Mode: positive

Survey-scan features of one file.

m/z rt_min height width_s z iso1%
280.126 3.14 8.1e0 3 - -
159.968 3.15 1.1e1 7 - -
117.942 3.15 9.4e0 3 - -
229.156 3.16 3.8e1 7 - -
186.956 3.18 3.2e1 4 - -
110.016 3.18 1.2e1 5 - -
117.937 3.20 1.1e1 3 - -
114.970 3.21 1.3e1 6 - -
139.020 3.21 9.1e0 3 - -
209.094 3.22 1.9e1 3 - -
112.965 3.22 8.1e0 3 - -
192.065 3.23 2.0e1 3 - -
353.087 3.25 4.5e1 3 - -
307.176 3.25 3.7e1 4 - -
443.026 3.25 3.0e1 3 - -
335.068 3.25 1.6e1 3 - -
111.988 3.25 9.1e0 3 - -
249.074 3.26 4.6e1 3 - -
442.019 3.26 1.8e1 4 - -
186.959 3.26 2.8e1 14 - -
302.123 3.27 2.0e1 4 - -
114.973 3.27 1.3e1 4 - -
100.508 3.27 1.1e1 5 - -
156.965 3.28 9.1e0 5 - -
177.055 3.30 3.3e1 3 - -
112.014 3.31 9.9e0 6 - -
111.985 3.33 1.3e1 4 - -
145.932 3.37 1.3e1 12 - -
730.160 3.38 9.1e0 3 - -
139.027 3.38 8.1e0 5 - -
111.020 3.40 2.9e1 18 - -
190.049 3.41 3.8e1 3 - -
169.976 3.42 9.1e0 4 - -
145.933 3.45 1.2e1 5 - -
110.019 3.45 9.1e0 8 - -
141.959 3.46 3.3e1 11 - -
112.960 3.47 1.3e1 8 - -
102.095 3.48 1.0e1 4 - -
159.963 3.48 1.0e1 8 - -
130.967 3.49 5.1e1 18 - -
114.969 3.49 1.4e1 12 - -
145.929 3.50 1.2e1 10 - -
130.009 3.50 8.1e0 3 - -
297.064 3.51 1.9e1 2 - -
115.968 3.51 8.1e0 2 - -
112.019 3.52 1.0e1 7 - -
186.958 3.56 2.5e1 7 - -
127.075 3.57 1.5e1 3 - -
386.073 3.57 1.4e1 4 - -
409.069 3.58 2.7e1 3 - -
386.097 3.58 9.1e0 4 - -
186.961 3.59 3.1e1 10 - -
439.995 3.59 9.1e0 4 - -
100.508 3.59 8.1e0 7 - -
111.983 3.60 1.9e1 4 - -
693.080 3.61 1.6e1 4 - -
158.005 3.61 1.1e1 6 - -
603.142 3.62 4.6e1 4 - -
139.024 3.62 1.3e1 3 - -
117.935 3.63 1.2e1 6 - -
613.130 3.64 3.0e1 2 - -
130.161 3.64 1.8e1 5 - -
110.019 3.64 1.1e1 9 - -
182.961 3.64 1.1e1 5 - -
171.999 3.64 1.0e1 6 - -
111.019 3.65 3.4e1 50 - -
157.999 3.67 1.2e1 5 - -
112.961 3.67 1.0e1 6 - -
111.987 3.70 1.3e1 4 - -
129.041 3.70 9.1e0 5 - -
141.960 3.72 4.1e1 20 - -
112.957 3.72 1.0e1 8 - -
243.049 3.73 3.9e1 3 - -
169.977 3.73 1.2e1 4 - -
158.002 3.73 1.1e1 13 - -
111.979 3.74 1.7e1 7 - -
156.971 3.74 1.2e1 5 - -
182.981 3.75 8.4e0 7 - -
114.973 3.76 1.2e1 5 - -
408.175 3.79 3.1e1 3 - -
265.159 3.80 3.3e1 4 - -
635.079 3.81 5.1e1 5 - -
1183.269 3.81 4.9e1 3 1 46
584.319 3.81 2.8e1 3 - -
605.138 3.81 2.5e1 2 - -
318.035 3.81 1.9e1 2 - -
666.074 3.81 1.3e1 2 - -
339.545 3.81 1.3e1 3 - -
1214.199 3.82 4.9e1 3 - -
596.160 3.82 3.4e1 2 - -
338.547 3.82 2.8e1 3 - -
1162.300 3.82 2.7e1 2 - -
924.127 3.82 1.1e1 2 - -
598.172 3.82 9.1e0 5 - -
680.071 3.83 4.7e1 4 - -
681.066 3.83 3.0e1 4 - -
408.174 3.87 3.0e1 3 - -
115.966 3.87 1.3e1 5 - -
117.934 3.91 8.1e0 3 - -
463.180 3.92 4.8e1 3 - -
